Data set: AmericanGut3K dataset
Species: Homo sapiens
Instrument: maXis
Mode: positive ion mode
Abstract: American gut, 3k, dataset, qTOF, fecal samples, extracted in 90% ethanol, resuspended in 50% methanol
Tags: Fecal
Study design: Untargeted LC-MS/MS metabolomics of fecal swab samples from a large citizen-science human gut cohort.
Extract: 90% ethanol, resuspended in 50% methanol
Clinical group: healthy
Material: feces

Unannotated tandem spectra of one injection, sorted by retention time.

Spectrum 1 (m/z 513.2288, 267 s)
111.013[90],121.066[98],123.053[107],132.098[98],141.052[98],
143.088[121],189.132[92],191.143[231],216.011[130],218.153[124],
219.176[133],223.102[101],273.054[95],297.118[92],324.210[101],
330.186[107],333.699[141],334.210[90],407.328[98],451.200[113],
453.214[205],461.273[92],465.218[90],494.341[115],502.105[118],
505.790[92],511.251[211],513.230[999]

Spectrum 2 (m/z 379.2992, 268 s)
95.084[107],107.051[107],138.052[137],151.075[188],157.098[77],
161.091[97],165.119[80],175.109[131],193.107[87],204.114[101],
206.119[131],218.109[90],237.158[101],241.134[74],246.189[87],
274.197[121],285.118[87],286.181[144],293.069[114],318.118[144],
337.267[104],341.206[90],346.178[111],359.113[94],360.835[111],
361.284[815],362.290[650],379.297[999]

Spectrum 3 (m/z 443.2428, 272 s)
83.085[106],86.100[159],95.046[216],119.084[129],137.126[123],
143.114[113],171.111[166],179.084[120],187.105[146],232.124[136],
239.141[156],243.096[110],258.120[153],258.167[123],267.146[129],
269.151[143],303.142[136],305.139[129],377.270[123],381.026[116],
389.221[209],394.416[123],401.159[133],405.271[110],407.220[252],
412.743[139],441.204[116],443.244[999]

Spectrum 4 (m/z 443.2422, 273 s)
95.044[139],99.038[106],135.116[90],139.068[111],141.047[90],
145.098[103],148.108[85],167.098[93],189.091[88],189.123[114],
203.148[88],223.181[88],227.176[95],239.095[106],243.106[88],
251.172[95],272.176[103],277.189[90],335.235[103],351.159[132],
365.245[90],397.272[98],401.179[90],407.231[129],425.251[178],
440.322[106],441.210[225],443.242[999]

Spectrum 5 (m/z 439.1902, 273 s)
85.064[53],95.085[93],121.095[53],133.058[72],147.113[55],
159.119[93],177.132[132],194.126[53],199.075[53],225.140[53],
235.075[55],252.117[92],259.148[65],271.207[70],297.113[53],
301.165[65],309.665[58],319.158[107],321.163[55],379.180[97],
381.183[77],389.284[62],397.119[68],413.072[63],416.116[53],
432.179[60],437.279[53],439.193[999]

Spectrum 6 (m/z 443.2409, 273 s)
109.096[148],123.078[173],137.096[139],145.100[148],161.131[179],
167.086[163],173.095[207],199.111[157],203.140[176],249.124[130],
265.153[280],289.183[126],325.179[130],331.182[133],365.181[210],
379.231[234],379.270[148],383.209[139],407.205[160],417.204[185],
425.233[231],426.301[157],440.214[126],441.105[145],441.200[284],
441.228[157],441.256[139],443.241[999]

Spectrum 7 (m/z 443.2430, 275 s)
83.085[147],87.040[99],95.086[201],120.138[108],121.064[99],
135.110[120],146.106[117],155.105[102],157.063[123],159.113[93],
161.132[99],169.100[111],197.089[204],207.109[93],241.119[111],
265.178[93],282.210[123],294.097[96],299.150[96],341.260[105],
389.204[135],407.257[258],423.321[90],425.315[165],435.199[120],
441.208[186],441.321[114],443.243[999]

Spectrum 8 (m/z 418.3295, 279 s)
121.101[58],132.092[63],155.085[92],161.096[58],161.135[121],
164.001[58],179.084[80],194.071[60],195.049[60],226.102[72],
255.209[133],259.188[68],273.221[63],281.170[142],317.261[65],
318.043[60],347.091[75],377.172[89],381.843[68],384.325[68],
399.339[65],401.279[60],402.312[82],413.163[63],416.037[70],
416.290[87],416.352[586],418.330[999]

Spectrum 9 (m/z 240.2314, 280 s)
89.061[87],95.085[65],105.065[109],123.080[112],123.113[78],
139.107[81],140.070[90],159.028[72],164.057[103],165.086[65],
166.074[50],171.015[100],183.174[174],185.027[84],194.071[78],
195.114[56],204.108[81],209.098[100],213.133[78],233.051[65],
240.232[999]

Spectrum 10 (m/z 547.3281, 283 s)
130.066[88],140.064[61],159.092[126],199.141[112],211.091[67],
212.130[86],213.134[65],255.149[437],256.151[81],258.158[197],
271.146[109],286.149[72],327.225[72],350.144[65],385.224[79],
421.235[65],422.240[939],423.252[327],424.250[116],426.111[68],
448.322[95],509.510[81],526.388[86],527.396[123],544.313[93],
545.253[90],545.349[172],547.329[999]

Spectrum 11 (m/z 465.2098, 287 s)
80.947[129],119.087[169],137.095[86],147.114[210],168.097[166],
195.034[92],201.094[86],203.146[230],247.077[109],265.218[86],
269.018[100],269.184[86],351.195[86],360.276[115],387.237[95],
389.233[92],397.233[100],407.208[207],409.232[121],425.746[100],
444.323[92],445.330[184],462.354[129],463.197[100],463.264[98],
463.315[129],463.356[215],465.209[999]

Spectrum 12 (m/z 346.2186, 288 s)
146.058[277],147.050[140],160.087[119],161.069[144],162.059[203],
169.074[119],170.058[455],172.030[129],173.070[102],175.082[165],
184.071[205],185.071[315],199.087[229],200.091[136],201.098[99],
205.058[184],206.068[311],207.076[163],216.064[352],219.078[207],
220.074[112],282.187[104],284.198[504],285.195[927],286.198[324],
327.205[125],344.211[136],346.220[999]

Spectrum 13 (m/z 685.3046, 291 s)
130.076[88],141.068[83],153.085[72],162.134[104],171.107[123],
184.925[80],191.084[69],243.175[139],263.081[83],270.065[88],
287.195[88],303.150[83],307.164[93],309.156[75],382.753[80],
413.227[75],416.254[123],505.238[128],564.254[88],617.849[85],
622.301[80],625.288[258],644.054[91],682.496[75],683.311[136],
683.351[109],683.409[85],685.305[999]

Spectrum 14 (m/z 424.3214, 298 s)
121.061[64],135.078[39],139.106[41],143.035[33],145.100[47],
157.122[73],171.045[33],178.102[35],202.918[42],308.241[61],
326.221[55],343.229[44],344.235[34],355.196[34],363.144[43],
365.212[84],373.202[46],389.228[42],391.721[84],392.084[39],
392.143[36],399.195[49],400.721[71],403.285[42],405.302[39],
407.306[49],417.190[54],424.320[999]

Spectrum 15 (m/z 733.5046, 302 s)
89.059[53],121.063[197],135.117[110],136.117[29],147.080[39],
147.116[34],161.097[60],171.135[145],172.139[39],173.097[32],
187.113[24],191.143[27],267.182[31],269.189[216],270.196[107],
297.218[189],298.227[45],307.205[44],325.214[208],326.219[56],
343.141[36],343.226[999],344.127[23],344.229[245],345.236[24],
387.227[25],427.272[25],731.376[27]

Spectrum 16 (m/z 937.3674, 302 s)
121.067[148],134.091[79],135.089[91],143.086[107],145.105[67],
155.118[61],161.095[122],191.143[77],268.180[65],269.190[211],
270.195[63],297.219[160],306.770[59],326.230[71],343.175[61],
343.224[999],344.228[265],373.273[67],391.307[67],447.315[67],
448.223[63],472.352[59],547.370[85],548.374[77],658.365[65],
702.733[63],705.443[71],841.441[79]

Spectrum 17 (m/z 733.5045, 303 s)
121.064[343],121.098[32],122.068[40],135.115[124],147.079[58],
147.116[32],161.096[48],163.151[57],171.134[82],173.095[85],
189.125[35],221.152[29],267.172[61],269.189[301],270.191[73],
291.192[33],297.221[170],298.219[62],307.202[77],309.259[35],
325.215[234],343.132[68],343.182[33],343.226[999],344.138[36],
344.230[231],361.151[27],413.262[32]

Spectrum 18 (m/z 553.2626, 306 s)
97.064[52],118.082[53],123.119[42],131.086[70],132.089[42],
145.104[83],173.132[597],174.136[174],175.090[37],187.127[38],
215.175[40],231.171[61],233.150[327],373.203[74],413.202[50],
433.183[51],433.218[252],434.217[58],435.200[67],435.274[60],
473.238[119],474.235[119],493.248[235],494.240[110],495.225[230],
496.222[69],551.252[71],553.262[999]

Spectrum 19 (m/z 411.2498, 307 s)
81.066[14],115.050[13],120.026[11],121.103[11],135.114[15],
149.129[27],150.132[18],166.134[16],189.132[18],191.175[11],
213.160[16],223.145[23],227.183[11],231.141[17],238.114[13],
252.990[14],253.079[13],271.204[28],278.191[15],349.202[12],
351.165[13],364.288[15],373.135[15],378.033[13],389.114[16],
396.310[16],409.232[37],411.251[999]

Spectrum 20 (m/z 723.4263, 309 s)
114.990[24],125.092[22],189.119[30],216.125[23],240.079[21],
295.101[21],307.237[22],314.117[27],326.254[29],335.219[36],
343.220[24],349.003[22],371.258[46],373.280[21],389.272[25],
390.276[28],392.316[21],406.203[23],409.238[25],411.251[999],
412.253[263],413.260[119],414.274[62],427.240[22],429.229[21],
571.281[33],703.836[22],721.399[33]

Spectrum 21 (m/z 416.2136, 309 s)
107.085[50],119.084[999],120.087[108],121.098[21],135.081[109],
271.201[27],272.216[22],341.199[39],379.298[23],381.311[29],
391.151[28],397.310[36],413.252[25],414.165[24],414.334[96],
416.210[32]

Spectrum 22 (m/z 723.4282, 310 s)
107.070[26],115.079[28],117.069[44],171.913[32],260.205[36],
337.228[96],338.243[34],369.137[32],372.254[29],373.277[59],
376.328[28],405.156[38],407.256[35],408.315[32],411.252[999],
412.254[251],413.262[218],414.267[62],427.209[33],437.208[42],
445.230[31],457.345[29],475.709[33],605.361[44],663.309[33],
678.369[31],699.334[39],714.420[27]

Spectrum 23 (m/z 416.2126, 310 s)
107.084[34],117.069[29],119.084[999],120.087[62],129.053[28],
135.078[183],136.083[23],221.149[33],281.136[34],341.192[28],
373.277[22],414.337[50]

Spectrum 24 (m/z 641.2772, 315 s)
109.101[46],117.067[66],131.089[51],143.084[130],144.077[98],
171.113[79],172.060[44],175.109[47],199.147[162],200.150[112],
216.983[44],222.106[47],259.169[91],312.263[46],313.273[80],
318.709[47],339.192[48],459.234[59],461.205[79],521.235[58],
522.235[57],539.832[50],579.260[55],579.298[50],581.255[270],
582.264[77],639.292[261],641.278[999]

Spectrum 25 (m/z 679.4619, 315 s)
145.106[43],175.143[21],217.087[25],242.241[25],243.086[25],
253.168[25],263.229[33],270.198[23],283.102[27],291.193[38],
299.185[25],317.248[22],335.158[86],343.126[34],357.151[43],
367.236[25],369.235[25],376.233[22],379.247[38],414.174[24],
414.741[25],559.234[26],606.329[27],662.368[23],666.466[22],
676.510[31],677.283[34],679.463[999]

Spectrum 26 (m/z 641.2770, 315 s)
95.088[72],117.071[71],119.083[45],143.082[55],158.107[46],
199.146[116],200.152[95],259.169[73],313.183[42],345.243[44],
401.192[75],461.209[42],461.243[49],512.948[38],519.254[37],
521.236[113],522.241[47],567.188[37],579.284[38],580.294[55],
581.259[243],581.304[48],582.260[61],582.766[44],638.430[44],
639.300[532],639.372[55],641.280[999]

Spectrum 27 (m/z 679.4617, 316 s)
110.073[22],113.095[16],116.059[15],117.092[25],118.082[15],
159.078[16],183.029[17],199.148[20],230.164[18],234.153[15],
236.102[18],237.167[23],280.120[16],331.201[17],344.140[17],
345.222[15],346.254[33],357.152[18],367.230[29],368.226[15],
429.149[16],475.376[18],498.411[19],520.280[18],530.262[18],
556.272[18],604.372[16],679.460[999]

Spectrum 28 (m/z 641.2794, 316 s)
129.068[88],143.082[102],157.097[61],183.116[56],188.148[43],
199.148[291],257.195[44],258.192[50],259.169[49],327.239[43],
339.192[50],357.198[43],377.363[48],387.147[49],401.144[71],
401.195[54],435.224[43],459.234[105],461.216[111],519.254[137],
521.240[108],579.282[159],580.281[67],581.259[387],582.256[175],
638.448[45],639.302[862],641.276[999]

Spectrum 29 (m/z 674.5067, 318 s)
115.067[131],117.090[405],131.069[325],147.117[91],150.095[103],
153.085[91],171.111[86],189.020[83],189.108[83],233.149[86],
233.178[168],239.153[86],240.152[97],285.101[163],313.213[86],
329.245[157],342.196[86],345.239[137],357.136[108],359.147[123],
363.262[103],376.154[91],399.256[86],439.257[100],475.351[86],
657.469[257],671.299[103],674.509[999]

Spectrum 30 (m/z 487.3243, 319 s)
119.030[65],131.087[84],133.099[82],135.111[113],140.066[59],
149.138[67],159.080[59],159.112[73],171.117[92],173.004[65],
173.132[95],175.147[153],247.165[109],293.208[86],309.193[78],
309.248[61],367.206[115],417.160[61],426.144[134],426.176[73],
444.149[92],463.130[71],469.331[124],471.327[97],484.293[118],
484.376[61],485.293[75],487.323[999]

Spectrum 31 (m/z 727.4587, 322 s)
143.092[20],194.095[20],357.281[58],358.281[35],413.265[111],
414.268[33],415.282[999],416.285[281],417.294[35],433.291[104],
704.301[23],724.324[30],725.330[101]

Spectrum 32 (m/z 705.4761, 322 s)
135.115[24],149.058[20],161.131[25],163.114[23],175.149[30],
181.124[20],189.163[49],195.134[21],215.186[20],221.151[53],
225.148[21],235.167[20],247.168[20],261.186[36],321.259[31],
337.255[53],339.270[23],340.273[22],355.260[116],356.266[35],
357.278[999],358.282[257],359.288[60],373.272[162],374.276[53],
375.293[48]

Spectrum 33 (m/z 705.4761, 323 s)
119.079[26],135.116[53],161.132[45],177.163[27],183.113[30],
185.134[25],195.139[37],209.155[26],215.176[29],221.147[26],
225.166[47],229.195[41],233.148[27],247.170[39],249.179[38],
263.203[48],321.258[40],337.258[67],339.266[53],345.207[34],
355.267[294],356.263[70],357.277[999],358.280[305],373.272[246],
374.273[28],375.286[85],645.304[39]

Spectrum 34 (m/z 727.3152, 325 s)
89.058[101],143.086[71],151.021[79],155.082[69],168.092[82],
177.112[58],225.165[127],285.182[157],286.188[74],358.139[58],
370.304[58],406.249[59],411.331[79],413.263[553],414.275[138],
415.282[635],416.288[192],417.293[67],429.220[99],445.299[69],
485.256[157],547.249[131],607.265[109],665.326[104],667.283[258],
668.308[63],725.342[406],727.323[999]

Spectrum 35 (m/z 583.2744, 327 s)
99.987[43],119.083[72],126.047[39],131.083[106],147.079[48],
147.122[53],201.164[76],266.076[42],349.978[41],401.225[91],
403.215[63],419.233[51],461.248[90],463.167[39],463.225[78],
464.235[45],469.166[84],521.270[61],522.284[67],523.243[93],
524.257[144],553.438[50],553.824[44],575.812[68],579.862[44],
580.409[73],581.296[480],583.272[999]

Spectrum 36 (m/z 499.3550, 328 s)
95.087[20],105.069[31],119.086[98],120.088[41],121.099[27],
131.082[26],133.099[119],147.119[26],155.141[64],175.149[342],
176.147[40],201.171[26],261.182[47],269.235[22],317.178[35],
325.284[31],377.189[81],378.332[23],437.214[192],438.220[45],
445.340[21],481.336[30],490.317[24],496.253[56],497.238[999],
497.329[28],497.350[32],499.356[496]

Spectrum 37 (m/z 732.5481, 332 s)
81.068[120],85.099[146],117.091[328],131.067[124],132.094[160],
157.106[128],159.118[314],168.074[160],176.126[131],179.051[164],
196.118[124],198.134[211],223.146[120],266.163[160],269.196[157],
289.294[142],297.185[168],298.176[146],375.256[164],376.259[179],
437.246[190],489.599[139],647.372[135],657.302[146],729.312[179],
729.363[139],730.450[160],732.548[999]

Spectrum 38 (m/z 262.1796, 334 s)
75.099[50],106.035[38],130.056[42],145.064[40],159.078[20],
172.072[33],173.076[33],174.087[38],186.087[35],188.105[42],
188.120[41],199.168[25],202.114[26],214.118[24],229.146[312],
230.148[149],232.135[39],244.134[28],244.169[621],244.281[22],
245.172[125],252.272[46],260.193[38],262.180[999]

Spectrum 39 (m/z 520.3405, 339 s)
79.052[112],84.941[82],104.109[153],107.083[84],145.101[102],
157.120[247],160.118[89],170.068[115],175.148[84],184.074[816],
188.101[82],188.996[89],189.037[115],199.167[135],201.165[189],
221.010[117],254.278[112],383.101[82],391.217[89],431.145[82],
454.128[84],454.170[92],468.782[105],487.347[94],517.304[87],
517.346[135],518.313[176],520.341[999]

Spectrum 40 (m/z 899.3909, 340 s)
103.033[88],119.083[77],133.090[77],171.118[121],185.131[128],
201.129[77],209.098[82],223.145[91],277.194[172],292.208[75],
337.221[137],530.286[77],549.075[77],563.331[86],572.299[79],
573.043[77],598.312[93],599.708[98],645.300[91],779.363[95],
780.382[102],837.398[84],839.372[135],840.372[95],895.392[191],
896.446[100],897.419[463],899.387[999]

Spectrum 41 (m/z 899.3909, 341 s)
115.055[113],130.076[116],149.097[104],149.129[113],154.076[104],
172.118[119],183.115[158],201.143[113],211.153[181],220.125[152],
246.162[101],277.197[104],278.194[134],337.212[175],338.212[122],
397.232[107],539.303[119],598.314[104],623.375[122],659.303[125],
777.396[116],837.404[172],839.382[312],848.323[107],895.395[128],
895.433[143],897.404[999],899.390[975]

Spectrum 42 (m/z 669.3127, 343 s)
117.067[42],119.082[47],123.119[48],128.064[48],159.117[80],
171.113[57],173.133[60],227.179[223],228.188[42],309.190[78],
342.220[46],369.207[90],427.236[46],429.225[86],487.272[112],
489.243[85],490.257[55],547.276[93],549.268[154],550.274[58],
607.308[139],608.302[72],609.291[234],610.290[90],622.411[49],
665.438[70],667.329[477],669.308[999]

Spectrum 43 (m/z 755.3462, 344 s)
169.102[66],173.133[76],185.130[69],201.128[79],215.146[66],
225.159[82],335.191[61],423.266[70],515.264[60],516.312[66],
517.266[79],573.294[133],575.304[150],633.323[90],634.326[128],
635.298[108],637.405[60],693.338[140],695.328[221],696.331[90],
696.365[78],713.305[76],751.343[86],751.433[81],752.378[112],
752.478[86],753.363[591],755.354[999]

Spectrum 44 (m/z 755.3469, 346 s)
161.137[84],169.096[76],171.117[84],197.127[76],253.191[107],
311.245[77],313.217[140],389.191[63],451.502[65],453.260[105],
513.291[67],515.268[132],573.315[191],575.281[77],633.328[74],
635.299[242],636.306[72],663.416[72],693.339[233],694.360[107],
695.331[222],696.334[93],751.388[89],751.475[62],753.265[65],
753.372[999],753.494[107],755.351[679]

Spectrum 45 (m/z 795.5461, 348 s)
89.056[17],117.083[17],118.084[18],135.103[16],191.114[16],
213.164[18],280.204[19],341.097[20],370.246[19],385.170[36],
455.303[17],495.271[21],497.288[25],498.351[22],510.772[20],
547.327[15],583.531[17],596.992[23],657.380[16],663.328[16],
735.393[19],791.472[26],791.606[21],792.163[16],792.500[32],
792.604[36],793.391[16],795.544[999]

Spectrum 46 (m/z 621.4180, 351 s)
212.915[98],227.927[125],229.921[83],243.940[94],244.925[85],
245.936[193],246.920[108],247.932[173],267.941[102],269.936[131],
274.931[176],285.951[80],287.948[90],289.944[216],290.930[95],
291.936[101],309.949[89],329.955[108],331.954[202],351.957[152],
393.971[229],415.972[84],455.989[138],475.992[183],477.987[228],
540.005[587],558.022[265],621.418[999]

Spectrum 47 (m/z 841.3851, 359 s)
89.060[20],129.067[30],145.100[38],157.102[32],159.123[21],
183.118[23],197.133[22],279.212[108],280.216[83],373.268[26],
400.252[36],481.262[31],482.245[20],599.318[34],601.297[22],
661.325[38],662.320[33],719.480[21],721.346[87],722.352[33],
759.545[20],760.381[23],779.386[45],781.365[183],782.366[57],
837.388[20],839.409[270],841.384[999]

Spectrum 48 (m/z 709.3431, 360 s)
99.051[50],159.117[54],191.124[50],231.825[57],233.192[54],
235.147[62],242.242[48],296.189[47],298.251[57],345.242[47],
409.231[75],469.255[124],522.912[47],529.263[50],529.321[48],
530.296[73],531.330[57],589.217[55],589.283[155],591.015[52],
591.343[66],649.322[219],650.328[90],705.437[55],706.440[99],
706.727[48],707.472[108],709.340[999]

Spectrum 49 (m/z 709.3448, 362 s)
119.083[54],133.088[65],159.118[49],161.136[50],168.066[65],
202.166[40],226.178[40],365.141[37],407.210[40],409.236[89],
410.242[37],449.301[38],451.224[65],469.261[89],470.258[43],
529.276[106],588.654[51],589.289[39],590.311[78],629.267[48],
649.324[143],649.418[56],650.320[72],652.416[60],660.420[44],
705.930[41],706.466[40],709.341[999]

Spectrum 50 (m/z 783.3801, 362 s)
146.107[88],169.106[109],173.130[219],211.151[126],228.182[101],
281.227[114],385.171[111],456.152[93],480.272[90],480.317[82],
483.261[160],541.320[137],543.310[126],601.341[124],603.340[132],
662.359[99],663.340[309],721.367[93],721.418[90],722.382[86],
722.718[93],723.301[103],723.360[276],724.361[84],779.295[101],
779.379[139],781.398[999],783.377[627]

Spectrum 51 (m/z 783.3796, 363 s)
89.060[144],119.088[102],129.075[100],131.082[153],147.118[93],
189.161[100],247.211[74],451.226[77],453.292[100],483.268[151],
543.292[221],601.339[107],603.316[95],661.356[193],663.331[121],
664.340[97],721.378[142],723.348[232],724.365[93],765.515[84],
779.384[130],780.408[95],780.503[105],781.122[86],781.399[999],
781.470[77],781.530[93],783.386[927]
